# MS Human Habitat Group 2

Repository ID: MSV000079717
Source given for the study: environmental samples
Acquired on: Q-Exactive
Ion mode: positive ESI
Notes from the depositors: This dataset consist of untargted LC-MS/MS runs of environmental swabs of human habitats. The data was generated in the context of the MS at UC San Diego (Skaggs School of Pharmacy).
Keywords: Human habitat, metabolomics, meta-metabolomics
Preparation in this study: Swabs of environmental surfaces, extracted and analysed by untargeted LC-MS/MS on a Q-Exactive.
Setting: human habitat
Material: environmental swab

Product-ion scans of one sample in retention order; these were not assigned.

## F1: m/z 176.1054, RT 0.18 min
strong (>30%): 135.079 176.106 134.071 82.053
medium (5-30%): 88.022 94.054 108.070 87.045 95.062 149.025 149.061 86.025 136.065 81.071 149.097 131.087 93.046 107.086 161.084 121.066 82.049
weak (<5%): 148.087 105.071 107.061 150.056 121.103 115.939 163.872

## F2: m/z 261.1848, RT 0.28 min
strong (>30%): 261.184 149.023
medium (5-30%): 205.125 116.054 150.028
weak (<5%): 89.879

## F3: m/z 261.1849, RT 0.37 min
strong (>30%): 261.184 149.023
medium (5-30%): 116.054 205.124
weak (<5%): 150.069

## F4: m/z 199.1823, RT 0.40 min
strong (>30%): 100.076 199.181 83.087
medium (5-30%): 169.051 81.071 114.056 181.088 95.051 95.087 107.087 97.102 111.118 99.045 85.066 93.071 135.082 75.101 121.102 117.103 163.149 99.082 97.066 111.081 113.061 141.056 109.102 83.050 163.077

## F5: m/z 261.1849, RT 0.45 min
strong (>30%): 261.184 149.023
medium (5-30%): 205.124 150.028 88.023

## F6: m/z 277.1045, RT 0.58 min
strong (>30%): 233.073 259.119 136.076 251.080 149.025 99.046 123.046 157.088 203.025 85.030 116.072 86.098 95.051 163.030 219.058 153.093 121.041 87.045 109.066 207.056
medium (5-30%): 97.066 141.092 132.103 159.103 120.082 216.094 95.087 93.071

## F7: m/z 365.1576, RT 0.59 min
strong (>30%): 120.081 166.086 203.055 167.070
medium (5-30%): 203.025 185.044 221.036 245.036 139.051 188.072 99.045 86.098 85.029 168.075 205.099 281.151 110.072 321.122 349.147 127.040 137.061 229.099 246.992
weak (<5%): 139.076 185.016 307.159 83.050 95.050

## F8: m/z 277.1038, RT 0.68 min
strong (>30%): 259.114 149.025 136.076 116.072
medium (5-30%): 236.152 99.045 87.045 233.073 86.098 215.142 219.057 86.061 203.025 95.051 132.103 153.092 139.051 81.071 97.066 89.061 261.125 259.089 85.030 111.081 102.056 107.086 167.072 191.061

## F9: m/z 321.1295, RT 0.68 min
strong (>30%): 303.141 260.119
medium (5-30%): 280.179 277.100 139.052 304.148 207.034 99.045 87.045 261.124 123.082 223.135 152.058 95.050 201.114 233.072 127.077 121.041 97.066 97.030 271.015 305.118 83.050 89.061 106.051 116.072 177.056 237.921

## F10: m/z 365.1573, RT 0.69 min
strong (>30%): 167.070 203.053
medium (5-30%): 203.026 168.076 245.037 185.043 221.036 120.082 188.072 281.152 239.152 321.125 99.045 121.041 110.072 207.034 233.073 87.045 86.098 85.029 133.087 304.150 89.061 139.052 272.141 146.012 95.050 107.086

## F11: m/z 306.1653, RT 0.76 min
strong (>30%): 147.076 175.071 132.102 86.097 219.134 102.055 129.066
medium (5-30%): 173.128 288.154 84.045 183.114 201.123 229.118 176.075 148.080 157.061 101.072 220.137 270.145 155.118
weak (<5%): 87.101 127.040 133.107 289.161 155.035 258.147 95.050 123.045

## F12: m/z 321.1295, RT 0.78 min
strong (>30%): 303.141 277.100
medium (5-30%): 304.147 280.178 95.050 99.045 121.040 87.045 86.061 125.097 105.071 165.092 141.056 209.081 107.087 139.051 110.073 260.122 97.030 305.046 97.066 89.061 90.936 85.030 207.055
weak (<5%): 180.154

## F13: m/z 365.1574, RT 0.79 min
strong (>30%): 167.070
medium (5-30%): 203.055 168.076 321.125 188.072 203.025 185.044 349.142 221.035 245.035
weak (<5%): 85.029 120.082 304.147 97.030 139.052 99.045 81.071 95.050

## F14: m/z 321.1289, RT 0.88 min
strong (>30%): 303.141 277.096
medium (5-30%): 280.180 206.094 304.147 81.071 143.108 260.121 207.055 209.082 99.045 187.028 87.045 123.082 116.072 130.979 251.082 233.072 143.083 121.041 139.051 241.146

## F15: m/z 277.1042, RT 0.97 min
strong (>30%): 259.115 149.023 203.025 99.045
medium (5-30%): 171.087 107.087 83.050 109.067 95.050 97.066 125.097 261.125 143.108 147.045 85.029 199.082 85.066 125.061 195.103 207.104 187.099 241.111 81.071 95.087 129.056 111.045 100.113 121.066

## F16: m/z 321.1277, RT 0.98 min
strong (>30%): 303.141 277.096
medium (5-30%): 304.148 280.179 207.056 99.045 251.082 139.051 125.098 233.071 260.119 89.061 217.077 139.040
weak (<5%): 97.066 143.108 206.094 151.076 116.072 133.088 95.050 272.219 153.092 261.127 193.086 274.051 120.082 91.925

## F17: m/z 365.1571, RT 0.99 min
strong (>30%): 188.070 321.128 203.026 203.055 349.145 167.072 183.101 229.099
medium (5-30%): 185.119 225.007 304.147 120.082 223.047 276.126 125.097 221.035 303.089 139.051 143.109 107.086 146.061 347.133 217.076 304.215 245.035 332.117 347.171 289.097

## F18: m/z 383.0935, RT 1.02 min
strong (>30%): 383.093
medium (5-30%): 223.094 225.037 183.099 221.045 223.042 185.044 140.070
weak (<5%): 252.076 127.040 305.160 114.092 217.078 125.097 280.179 85.030 91.925 103.040 120.082 224.045 340.980 349.143 291.832 143.109 153.091

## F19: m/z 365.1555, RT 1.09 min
strong (>30%): 185.117 304.211 188.073 304.149 321.128 203.055 151.040
medium (5-30%): 304.092 229.100 277.101 305.150 347.173 139.052 276.127 167.072 233.072 127.041 144.082 139.041 156.081 141.065 123.082 83.051 120.082 285.194 206.973 99.045 121.909

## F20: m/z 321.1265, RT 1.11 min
strong (>30%): 303.141
medium (5-30%): 277.095 304.145 280.180 86.061 87.045
weak (<5%): 305.151 121.041 99.045 209.080 233.073 120.082 207.055 95.087 114.093 93.071 119.087 305.118 135.081 89.061 177.056 241.145 206.095 111.082 107.087 109.066 260.121 223.136

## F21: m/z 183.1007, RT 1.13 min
strong (>30%): 125.060 183.100 165.091 123.081 99.044 137.096 153.054 95.086 97.065 113.964 93.070
medium (5-30%): 155.106 147.080 119.086 131.974 109.101 81.070 95.050 109.065 127.075 154.062 128.107 85.065 159.969 141.091 166.096 111.081 123.044

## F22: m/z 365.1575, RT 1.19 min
strong (>30%): 304.146 321.126 305.151 324.206 203.055
medium (5-30%): 121.041 87.045 349.140 86.097 214.917

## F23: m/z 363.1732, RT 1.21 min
strong (>30%): 303.141
medium (5-30%): 304.144 167.070
weak (<5%): 303.108 303.093 305.153 203.054 188.072 185.044 185.119 347.171

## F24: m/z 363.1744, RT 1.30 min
strong (>30%): 303.141
medium (5-30%): 304.145
weak (<5%): 167.070 305.151

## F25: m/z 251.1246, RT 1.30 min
strong (>30%): 193.084 235.109
medium (5-30%): 191.069 99.046 229.042 95.050 233.095 228.917 109.066 123.082 125.097 139.040 89.061 107.086 105.071 83.050 87.045 247.051 151.077 207.104 97.066 84.082 125.061 200.921 233.119 121.041 111.082
weak (<5%): 177.091

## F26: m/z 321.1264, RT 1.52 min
strong (>30%): 303.141
medium (5-30%): 280.176 304.144 146.119 86.098 87.045 99.045 89.061 305.146 86.061 241.146 165.093
weak (<5%): 123.081 201.113 121.041 223.135 109.066 185.044 95.050 135.081 300.002 161.022 102.056 93.071 175.074 120.082 95.087 137.061

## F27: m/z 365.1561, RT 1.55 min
strong (>30%): 321.122 324.207 347.172
medium (5-30%): 233.072 277.099 120.082 86.061 185.083 121.041 349.143 136.077 207.055 87.045 89.061 251.084 304.146 167.072 97.066 99.045 86.097 95.050 123.046 135.081 163.029 189.045 307.117 107.087
weak (<5%): 320.242

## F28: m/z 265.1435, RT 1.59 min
strong (>30%): 265.147 175.075 135.080 203.106 187.111 161.096 247.132 119.086 121.065 205.084 120.081 109.065 159.117 175.114 201.127 159.080 165.091 147.080 145.101 95.050 99.044 139.039
medium (5-30%): 105.070 229.122 193.086 217.122 173.096 131.086

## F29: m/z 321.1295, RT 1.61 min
strong (>30%): 303.141
medium (5-30%): 86.097 304.144 146.117 280.176 99.045 139.040 305.142 201.114 139.051 87.045 277.095 86.061 233.071 109.066 95.087 207.056 111.045 300.001 123.081 165.092 183.103 163.029 113.061
weak (<5%): 233.153 175.073 121.041 83.050

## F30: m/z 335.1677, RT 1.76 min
strong (>30%): 303.141 335.167
medium (5-30%): 304.144 301.154
weak (<5%): 319.169 177.066 139.040 95.050 139.052 99.045 137.061 305.150 319.132 317.155 168.075 121.041 83.050 145.087 185.083 109.066 81.071 167.072 123.081

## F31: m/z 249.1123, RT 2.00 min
strong (>30%): 159.080 187.075 189.091 131.086 204.078 161.096 231.101 129.070 107.049
medium (5-30%): 171.080 193.065 157.065 173.096 184.057 145.101 145.065 221.117 233.117 143.086 216.078 121.065 173.060 205.085 95.050 219.104 99.044 105.070 191.106

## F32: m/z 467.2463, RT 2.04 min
strong (>30%): 213.112 167.070 303.091 449.189 232.074 137.061 435.229 123.045 195.104 184.076 287.154 95.050

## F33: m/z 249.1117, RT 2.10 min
strong (>30%): 159.080 187.075 131.086 189.091 204.078 129.070 161.096 231.101
medium (5-30%): 171.080 107.050 157.065 173.096 221.117 216.078 145.065 188.079 145.101 143.086 219.101 233.117 184.057 199.075 99.044 193.065 191.106 160.084 105.070 109.065

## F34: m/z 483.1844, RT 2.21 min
strong (>30%): 184.073 137.059 215.139 104.108 181.052 303.090 151.041
medium (5-30%): 138.065 207.105 87.045 205.088 351.148 123.045 95.050

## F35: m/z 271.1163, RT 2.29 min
strong (>30%): 271.120
medium (5-30%): 99.046 235.137 193.125 195.105 159.080 127.077 219.105 135.082 156.013 109.066 123.082 125.098 133.103 153.091 97.066 217.122 95.087 81.071 95.050 149.098 125.060 99.081 107.086 211.078 167.109 175.114 177.091

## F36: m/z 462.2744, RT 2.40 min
strong (>30%): 147.047 95.016
medium (5-30%): 145.068 191.073 77.006 181.049 165.057 189.094 137.060 121.032 148.050 409.231 89.060 235.099
weak (<5%): 332.177 95.050 182.056 133.086 192.078 87.045 151.041 107.087 109.066 86.098 165.093 123.082 99.046 93.071

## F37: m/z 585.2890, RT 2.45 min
strong (>30%): 585.288
medium (5-30%): 181.050
weak (<5%): 151.039 89.060 133.087 137.061 87.045 99.045 184.076 249.116 167.072 86.097 95.050 83.050 155.072 447.353 153.057 125.061 526.302 111.045 85.029 81.035 557.105 97.029

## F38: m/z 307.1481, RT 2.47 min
strong (>30%): 307.151
medium (5-30%): 99.044 181.049 211.075 89.060 109.065 123.080 167.068 289.146 95.050 107.086 95.086 125.096 249.110 163.111 149.096 165.091 135.080 81.070
weak (<5%): 145.101 119.086 93.070 205.122 121.101 151.075 133.086 109.101 97.065

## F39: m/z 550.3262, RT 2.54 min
strong (>30%): 147.047 95.016
medium (5-30%): 191.073 145.068 77.006 267.156 189.094 165.057 121.032 307.151 235.099 181.049 148.049 89.060
weak (<5%): 497.278 192.076 96.017 133.086 113.028 87.045 167.072 117.092 85.030 119.017 146.072 498.289 119.086 273.030

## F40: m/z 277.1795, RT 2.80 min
strong (>30%): 259.169 107.086 93.070 109.101 157.101 95.086 147.117 105.070 119.086 109.065 125.060 81.070 159.117 95.050 133.101 145.101 131.085 135.080 143.086 199.112 191.106 149.096 121.101 121.065 199.148 111.081 97.065 125.096

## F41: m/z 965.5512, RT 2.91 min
strong (>30%): 965.549
weak (<5%): 181.052 81.035

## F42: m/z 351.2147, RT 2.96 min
strong (>30%): 351.220
medium (5-30%): 293.171 333.207 99.044
weak (<5%): 93.070 109.065 107.086 123.080 95.086 105.070 207.137 149.096 135.080 95.050 145.101 81.070 133.101 85.065 147.117 83.050 119.087 125.096 97.065 111.081 127.075 121.103 153.091 161.098

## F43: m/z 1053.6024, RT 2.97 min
strong (>30%): 1053.601
weak (<5%): 899.623 741.966 514.285 105.986

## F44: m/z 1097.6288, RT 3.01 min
strong (>30%): 1097.626
weak (<5%): 937.391 654.188 351.699 357.209 388.178

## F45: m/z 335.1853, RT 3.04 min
strong (>30%): 335.182
medium (5-30%): 109.065 99.044 95.049 107.086 145.101 135.080 93.070 133.101 149.096 105.070 125.096 97.065 95.086 119.086 161.096 81.070 123.081 109.101 85.065 131.086 163.114
weak (<5%): 121.066 153.093 317.179 91.055 221.081 111.082

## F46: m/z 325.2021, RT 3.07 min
strong (>30%): 99.044 125.096 107.086 109.065 123.081 325.206 93.070 149.096 95.049 95.086 119.086 133.101 109.101 97.065 307.195 163.111 81.070 205.122 121.101 127.077 111.081 223.132 105.070
medium (5-30%): 135.080 289.184 145.101 161.096 165.091

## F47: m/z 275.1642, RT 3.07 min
strong (>30%): 275.167 91.055 107.086 135.080 157.101 81.070 109.065 95.086 145.101 109.101 93.070 149.096 119.087 133.101 105.070 257.155 147.116 121.065 131.087 184.170 173.096 159.117 95.050 121.102 99.045 123.081 125.061 197.133

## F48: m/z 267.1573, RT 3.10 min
strong (>30%): 99.044 107.086 209.117 81.070 95.086 123.081 109.101 97.065 121.101 249.152 111.081 93.070 149.096 145.101 191.107 109.065 95.050 147.117 119.086 85.065 231.141 105.070 137.096 151.075 135.080 163.113 127.075 189.127

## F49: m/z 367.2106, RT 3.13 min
strong (>30%): 367.209
medium (5-30%): 99.044 349.200 123.081 107.086 149.096 109.065 93.070 95.050 125.096 183.102 135.080 133.101 145.101 111.081 95.087 165.090 81.071 127.076 167.106 105.070 121.101 119.086 97.065 109.102 125.061 147.119 309.173

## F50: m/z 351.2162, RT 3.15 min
strong (>30%): 351.220
medium (5-30%): 99.044 125.096 123.080 93.070 109.065 107.086 95.050 95.086 147.117 293.178 149.096 133.101 105.070 81.070 165.090 137.096 97.065 183.102 153.091 121.101 111.081 135.081 333.210 127.075 139.075 119.086 163.112

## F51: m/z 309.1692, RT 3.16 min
strong (>30%): 309.168 101.060 99.044 107.086 123.081 125.096 93.070
medium (5-30%): 109.101 109.065 81.070 121.101 127.112 149.096 95.086 133.101 95.050 119.086 99.081 145.101 135.080 291.200 127.077 105.070 151.112 155.106 111.081 147.117 137.096
